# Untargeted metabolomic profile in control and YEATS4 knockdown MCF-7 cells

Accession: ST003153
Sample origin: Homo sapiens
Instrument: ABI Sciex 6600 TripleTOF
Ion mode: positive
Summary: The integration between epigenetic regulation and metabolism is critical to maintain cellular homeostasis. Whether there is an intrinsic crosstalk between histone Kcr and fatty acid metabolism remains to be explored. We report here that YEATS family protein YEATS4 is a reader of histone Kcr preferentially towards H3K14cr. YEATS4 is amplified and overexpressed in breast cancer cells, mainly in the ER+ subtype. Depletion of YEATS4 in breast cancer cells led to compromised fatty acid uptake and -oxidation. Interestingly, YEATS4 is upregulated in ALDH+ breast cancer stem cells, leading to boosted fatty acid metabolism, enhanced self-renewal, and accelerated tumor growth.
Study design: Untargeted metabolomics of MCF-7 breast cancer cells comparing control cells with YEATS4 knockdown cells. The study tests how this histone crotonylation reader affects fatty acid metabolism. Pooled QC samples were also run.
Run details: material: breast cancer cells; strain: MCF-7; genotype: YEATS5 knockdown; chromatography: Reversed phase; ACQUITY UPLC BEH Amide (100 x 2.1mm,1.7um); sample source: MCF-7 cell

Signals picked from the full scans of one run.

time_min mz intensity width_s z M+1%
7.80 310.212 1.6e3 5 - -
7.80 640.196 1.4e3 6 - -
7.80 324.073 1.3e3 7 - -
7.81 1054.230 1.2e4 9 - -
7.81 1053.629 9.9e3 7 1 59
7.81 878.854 5.1e3 7 - -
7.81 136.064 4.2e3 6 - -
7.81 667.104 4.0e3 3 - -
7.81 625.047 3.4e3 2 3 84
7.81 120.105 1.9e3 32 - -
7.81 556.156 1.7e3 5 - -
7.81 712.129 1.6e3 7 - -
7.81 622.065 1.5e3 4 - -
7.82 130.054 1.3e4 4 - -
7.82 669.104 1.1e4 4 - -
7.82 651.134 9.2e3 4 - -
7.82 355.086 9.0e3 4 - -
7.82 298.583 6.4e3 4 - -
7.82 550.151 4.4e3 7 1 47
7.82 818.247 3.9e3 4 - -
7.82 306.086 3.5e3 10 - -
7.82 1076.278 3.1e3 2 - -
7.82 647.175 3.0e3 2 1 37
7.82 310.099 2.3e3 9 - -
7.82 326.572 2.0e3 4 - -
7.82 674.104 1.9e3 4 - -
7.82 938.507 1.7e3 2 - -
7.82 542.086 1.5e3 14 - -
7.82 657.153 1.5e3 17 - -
7.82 1017.207 1.4e3 7 - -
7.82 778.479 1.3e3 9 - -
7.82 327.018 1.3e3 6 - -
7.83 878.859 5.5e3 6 - -
7.83 1057.826 5.5e3 2 - -
7.83 544.319 5.0e3 2 - -
7.83 818.239 4.3e3 8 1 40
7.83 671.104 4.3e3 4 1 42
7.83 749.116 3.6e3 8 1 65
7.83 275.580 3.2e3 5 2 52
7.83 1001.532 3.1e3 2 - -
7.83 568.162 2.8e3 9 - -
7.83 269.577 2.4e3 3 - -
7.83 995.860 1.6e3 2 - -
7.83 1040.235 1.5e3 9 1 73
7.83 467.112 1.4e3 6 - -
7.83 462.163 1.4e3 9 - -
7.84 1057.694 4.9e3 4 - -
7.84 577.670 4.3e3 4 3 117
7.84 538.151 3.9e3 4 - -
7.84 242.573 3.7e3 2 - -
7.84 815.479 2.0e3 4 1 44
7.84 1054.824 2.0e3 5 - -
7.85 264.058 7.3e3 7 - -
7.85 422.054 3.5e3 12 - -
7.85 424.123 2.2e3 7 - -
7.85 349.087 2.1e3 35 - -
7.85 778.228 2.0e3 7 - -
7.85 409.103 1.9e3 3 - -
7.85 893.495 1.8e3 4 - -
7.85 834.211 1.6e3 7 - -
7.86 247.104 5.3e3 5 - -
7.86 225.215 3.3e3 119 - -
7.86 162.117 3.0e3 13 - -
7.86 207.065 1.9e3 7 - -
7.86 579.194 1.6e3 4 - -
7.87 1094.566 6.0e3 2 - -
7.87 1094.365 5.0e3 2 - -
7.87 920.394 4.0e3 2 - -
7.87 1094.161 3.6e3 2 - -
7.87 562.324 1.6e3 6 - -
7.88 1092.034 1.3e4 3 - -
7.88 955.282 1.2e4 3 - -
7.88 956.034 1.2e4 3 - -
7.88 1091.894 1.1e4 3 - -
7.88 601.359 9.8e3 9 1 50
7.88 1092.176 9.7e3 3 - -
7.88 849.364 8.4e3 2 3 140
7.88 1092.329 7.4e3 3 - -
7.88 1091.749 6.3e3 2 - -
7.88 993.542 5.0e3 3 1 39
7.88 808.898 4.4e3 3 - -
7.88 958.277 3.5e3 3 - -
7.88 1095.034 3.4e3 3 - -
7.88 366.038 3.0e3 8 - -
7.88 567.193 2.7e3 3 - -
7.88 389.136 2.2e3 3 - -
7.88 1091.603 1.9e3 3 - -
7.89 628.374 7.8e3 3 1 28
7.89 878.692 7.7e3 10 - -
7.89 624.347 3.4e3 4 - -
7.89 994.039 2.8e3 3 2 70
7.89 934.405 2.6e3 3 - -
7.89 1027.953 1.5e3 4 - -
7.90 394.103 1.0e4 8 1 19
7.90 874.304 7.4e3 2 - -
7.90 1073.239 5.6e3 7 1 47
7.90 538.121 3.0e3 4 - -
7.90 536.190 2.6e3 9 - -
7.90 869.490 2.1e3 4 - -
7.90 1107.109 1.5e3 3 - -
7.90 652.142 1.4e3 10 - -
7.92 1157.410 6.8e3 3 1 52
7.92 1130.246 6.5e3 4 - -
7.92 320.008 2.2e3 9 - -
7.92 341.045 1.4e3 8 - -
7.93 404.041 3.2e3 14 - -
7.93 899.980 2.4e3 3 - -
7.93 306.087 2.4e3 9 - -
7.93 1102.500 1.9e3 3 - -
7.93 233.070 1.6e3 14 - -
7.94 664.144 1.0e4 12 1 26
7.94 264.061 7.7e3 5 - -
7.94 636.166 3.8e3 3 - -
7.94 563.849 2.3e3 4 - -
7.94 958.964 2.3e3 4 2 67
7.94 330.084 1.8e3 5 - -
7.94 629.182 1.6e3 9 - -
7.94 310.216 1.4e3 8 - -
7.94 699.416 1.4e3 10 - -
7.95 742.231 3.5e3 5 - -
7.95 537.626 2.6e3 8 - -
7.95 542.092 1.9e3 3 - -
7.95 565.159 1.9e3 8 - -
7.96 807.466 1.4e4 3 3 106
7.96 927.263 1.0e4 3 - -
7.96 927.512 7.0e3 3 - -
7.96 896.151 5.9e3 3 - -
7.96 896.822 5.3e3 3 - -
7.96 345.091 4.0e3 8 - -
7.96 824.565 3.3e3 2 - -
7.96 698.415 2.9e3 11 1 53
7.96 878.514 2.6e3 4 - -
7.96 450.037 2.6e3 13 - -
7.96 1059.434 1.7e3 3 - -
7.96 329.018 1.6e3 10 - -
7.97 526.685 1.1e4 3 - -
7.97 180.094 7.9e3 3 - -
7.97 1059.728 3.6e3 3 - -
7.97 873.275 2.4e3 3 - -
7.98 925.276 5.3e3 3 - -
7.98 444.049 3.1e3 14 - -
7.98 797.841 2.4e3 3 - -
7.98 310.099 1.9e3 18 - -
7.98 993.414 1.6e3 4 - -
7.98 112.054 1.4e3 8 - -
7.98 331.015 1.3e3 6 - -
7.99 258.121 6.8e3 11 - -
7.99 537.122 5.2e3 6 - -
7.99 925.073 4.9e3 3 - -
7.99 873.812 4.3e3 3 - -
7.99 932.179 3.8e3 3 - -
7.99 873.550 3.6e3 3 - -
7.99 924.875 3.3e3 3 - -
7.99 925.477 2.8e3 4 - -
7.99 771.396 2.8e3 3 - -
7.99 932.513 2.7e3 3 - -
7.99 529.999 2.5e3 15 1 38
7.99 612.154 2.5e3 10 - -
7.99 222.038 2.0e3 17 - -
7.99 770.901 1.9e3 3 3 167
7.99 335.075 1.8e3 9 - -
7.99 917.231 1.6e3 7 - -
7.99 874.142 1.5e3 3 - -
7.99 979.401 1.5e3 3 - -
7.99 925.679 1.4e3 4 - -
8.00 971.422 1.4e4 3 2 136
8.00 864.042 1.3e4 3 - -
8.00 972.171 1.0e4 4 - -
8.00 777.536 1.0e4 4 - -
8.00 971.291 1.0e4 3 - -
8.00 864.153 9.8e3 4 - -
8.00 1110.195 9.2e3 3 1 10
8.00 1110.478 7.4e3 4 - -
8.00 1110.048 6.6e3 3 - -
8.00 974.540 6.3e3 3 - -
8.00 1110.764 4.3e3 5 - -
8.00 1113.619 4.0e3 3 - -
8.00 866.150 3.6e3 2 - -
8.00 874.558 3.4e3 4 - -
8.00 179.055 3.0e3 28 - -
8.00 1113.478 3.0e3 3 - -
8.00 189.141 3.0e3 4 - -
8.00 636.172 3.0e3 9 - -
8.00 775.249 2.7e3 8 - -
8.01 526.316 1.2e4 3 - -
8.01 864.266 1.1e4 3 - -
8.01 1110.335 9.8e3 3 - -
8.01 701.084 9.3e3 3 3 128
8.01 526.066 8.6e3 2 2 59
8.01 1110.621 7.2e3 3 - -
8.01 1036.554 6.6e3 2 3 119
8.01 1113.329 4.2e3 3 - -
8.01 974.673 3.8e3 3 - -
8.01 1113.191 3.4e3 3 - -
8.01 202.986 1.5e3 8 - -
8.01 974.804 1.4e3 4 - -
8.02 681.627 1.1e4 3 2 56
8.02 264.062 7.7e3 14 1 19
8.02 205.161 5.3e3 5 - -
8.02 1018.293 4.5e3 3 - -
8.02 908.166 4.5e3 3 1 84
8.02 908.835 4.3e3 3 3 90
8.02 1018.043 4.0e3 3 2 69
8.02 901.153 1.5e3 4 3 258
8.03 972.299 5.6e3 4 - -
8.03 286.099 5.1e3 18 - -
8.03 183.523 4.4e3 7 - -
8.03 234.917 1.8e3 23 - -
8.04 953.753 6.0e3 3 2 92
8.04 954.502 4.0e3 3 - -
8.04 136.935 3.6e3 27 - -
8.04 244.048 2.4e3 16 - -
8.04 332.576 2.0e3 15 - -
8.04 470.163 1.5e3 22 - -
8.05 991.269 4.4e3 3 - -
8.05 892.328 3.0e3 4 - -
8.05 459.635 2.7e3 3 2 34
8.05 158.956 2.6e3 16 - -
8.05 222.036 2.5e3 6 - -
8.05 1037.796 2.4e3 2 - -
8.05 1057.943 2.0e3 3 - -
8.05 71.954 1.9e3 101 - -
8.06 340.042 8.4e3 15 1 18
8.06 258.119 6.7e3 37 1 18
8.06 258.672 3.0e3 3 - -
8.06 1002.569 2.5e3 6 - -
8.06 1002.769 2.3e3 5 - -
8.06 245.066 2.1e3 19 - -
8.06 177.964 2.0e3 3 - -
8.06 1002.166 2.0e3 4 - -
8.06 516.340 1.5e3 9 - -
8.06 304.110 1.4e3 14 - -
8.06 835.308 1.4e3 4 3 125
8.07 484.998 3.3e3 9 - -
8.07 369.263 3.0e3 4 - -
8.07 502.023 2.8e3 9 - -
8.07 1002.378 2.7e3 5 - -
8.07 846.347 1.9e3 3 - -
8.08 351.252 4.2e3 4 - -
8.08 240.179 3.6e3 5 - -
8.08 306.230 3.4e3 4 - -
8.08 405.028 2.5e3 9 - -
8.08 237.204 2.0e3 18 - -
8.08 233.645 2.0e3 3 - -
8.08 870.345 1.9e3 5 - -
8.08 306.088 1.5e3 12 - -
8.08 234.638 1.4e3 3 - -
8.08 835.806 1.3e3 5 - -
8.09 1057.095 6.4e3 3 2 80
8.09 309.106 4.4e3 22 - -
8.09 712.389 3.6e3 3 3 133
8.09 334.227 1.9e3 4 - -
8.09 241.913 1.7e3 4 - -
8.10 717.899 1.4e4 4 2 71
8.10 930.738 6.8e3 4 - -
8.10 330.087 2.2e3 11 - -
8.10 176.968 1.7e3 19 - -
8.12 574.517 1.1e4 3 - -
8.12 717.647 1.1e4 3 - -
8.12 574.717 7.7e3 3 - -
8.12 574.318 6.9e3 2 - -
8.12 956.525 5.4e3 3 3 177
8.12 574.920 3.8e3 4 - -
8.12 130.101 3.3e3 6 - -
8.12 575.118 1.6e3 3 - -
8.13 989.978 7.1e3 4 - -
8.13 474.072 1.5e3 16 - -
8.14 1052.982 4.4e3 4 - -
8.14 991.400 3.9e3 3 - -
8.14 933.985 3.4e3 3 - -
8.14 1054.234 3.2e3 6 - -
8.14 703.375 1.6e3 3 - -
8.14 502.020 1.4e3 10 - -
8.15 196.959 1.4e3 15 - -
8.16 1057.958 5.3e3 5 - -
8.16 282.054 1.4e3 15 - -
8.16 837.135 1.3e3 4 3 91
8.17 1057.821 5.7e3 3 - -
8.17 1057.699 3.5e3 7 - -
8.17 728.072 1.8e3 3 - -
8.17 838.134 1.4e3 3 - -
8.18 706.111 1.2e4 3 - -
8.18 705.972 9.2e3 3 - -
8.18 823.467 8.1e3 3 3 86
8.18 617.973 8.0e3 4 - -
8.18 685.053 7.9e3 3 3 82
8.18 706.397 7.5e3 4 - -
8.18 685.221 7.3e3 4 3 64
8.18 618.099 6.8e3 4 - -
8.18 987.957 5.8e3 4 - -
8.18 988.156 5.4e3 4 - -
8.18 587.333 4.2e3 3 - -
8.18 823.297 4.1e3 3 3 207
8.18 822.266 3.8e3 4 - -
8.18 821.863 3.7e3 4 - -
8.18 587.474 3.4e3 3 - -
8.18 587.621 3.4e3 4 - -
8.18 1027.329 3.3e3 3 - -
8.18 822.461 3.1e3 4 - -
8.18 684.889 2.9e3 3 - -
8.18 705.826 2.9e3 3 - -
8.18 183.520 2.5e3 6 - -
8.18 742.413 2.2e3 3 - -
8.18 1027.080 2.2e3 4 2 123
8.18 744.427 2.1e3 3 3 118
8.18 587.764 1.7e3 4 - -
8.18 987.753 1.7e3 5 - -
8.19 831.791 1.2e4 5 3 75
8.19 706.256 9.0e3 4 - -
8.19 621.847 7.4e3 4 - -
8.19 617.850 4.7e3 4 2 70
8.19 618.227 4.5e3 4 - -
8.19 988.360 4.5e3 5 - -
8.19 822.063 4.4e3 4 - -
8.19 706.548 4.2e3 3 - -
8.19 824.299 3.2e3 3 - -
8.19 834.450 2.9e3 5 3 89
8.19 706.686 2.8e3 3 - -
8.19 617.721 1.8e3 3 - -
8.19 610.210 1.5e3 4 - -
8.19 721.393 1.5e3 3 - -
8.20 994.150 1.3e4 4 - -
8.20 831.621 9.5e3 5 3 101
8.20 993.149 8.6e3 4 - -
8.20 621.094 7.8e3 4 1 21
8.20 883.320 7.8e3 4 - -
8.20 736.268 7.4e3 4 - -
8.20 997.947 7.0e3 4 1 22
8.20 883.723 5.6e3 4 - -
8.20 997.749 5.2e3 3 1 51
8.20 998.147 5.0e3 5 - -
8.20 998.348 3.9e3 5 - -
8.20 621.971 3.9e3 3 - -
8.20 998.546 3.6e3 4 - -
8.20 857.454 2.9e3 3 - -
8.20 844.455 2.8e3 4 - -
8.20 834.281 2.5e3 4 3 90
8.20 715.530 2.4e3 4 - -
8.20 1013.350 2.3e3 3 - -
8.20 735.247 2.0e3 3 - -
8.20 854.288 1.9e3 4 - -
8.20 715.962 1.9e3 2 - -
8.20 626.091 1.7e3 3 - -
8.20 720.963 1.7e3 2 - -
8.20 857.621 1.7e3 4 - -
8.20 697.677 1.7e3 3 - -
8.20 721.248 1.6e3 4 - -
8.20 739.768 1.5e3 5 2 104
8.20 887.317 1.5e3 5 - -
8.20 841.290 1.5e3 3 - -
8.21 883.121 7.7e3 4 1 14
8.21 883.520 6.2e3 4 - -
8.21 1103.899 5.2e3 4 2 73
8.21 887.717 4.7e3 4 - -
8.21 736.601 4.0e3 3 - -
8.21 888.117 3.9e3 3 - -
8.21 831.456 3.9e3 4 1 80
8.21 1103.650 3.8e3 4 2 107
8.21 887.520 3.6e3 4 - -
8.21 882.920 3.2e3 3 1 80
8.21 715.388 2.9e3 4 - -
8.21 739.933 2.8e3 5 - -
8.21 715.674 2.1e3 4 - -
8.21 1001.338 1.9e3 5 1 65
8.21 330.083 1.9e3 7 - -
8.21 1049.435 1.9e3 3 - -
8.21 844.289 1.7e3 7 - -
8.21 997.543 1.7e3 4 - -
8.21 631.091 1.7e3 4 - -
8.21 1001.752 1.6e3 3 - -
8.22 1054.388 5.7e3 3 1 51
8.22 736.098 5.4e3 4 3 102
8.22 887.919 3.5e3 4 - -
8.22 1032.409 2.8e3 3 1 68
8.22 712.252 2.4e3 6 1 36
8.22 1109.397 2.3e3 5 - -
8.22 712.397 2.3e3 5 - -
8.22 663.548 2.2e3 3 - -
8.22 631.231 1.9e3 4 - -
8.22 830.959 1.7e3 3 - -
8.22 835.461 1.6e3 7 - -
8.22 712.536 1.6e3 3 - -
8.23 189.141 5.1e3 8 - -
8.23 1109.141 2.3e3 4 2 79
8.23 740.100 2.2e3 4 - -
8.23 660.943 1.7e3 4 - -
8.23 660.802 1.4e3 5 - -
8.24 358.199 8.5e3 11 1 12
8.24 264.058 3.3e3 12 - -
8.24 310.212 2.4e3 32 - -
8.24 330.086 1.7e3 24 - -
8.24 286.099 1.4e3 13 - -
8.24 796.250 1.4e3 6 - -
8.28 70.067 4.1e3 74 - -
8.28 621.097 3.0e3 6 - -
8.28 159.002 1.4e3 7 - -
8.30 116.074 6.2e3 75 - -
8.30 128.074 2.8e3 71 - -
8.30 129.106 1.8e3 13 - -
8.31 1170.468 6.4e3 3 1 45
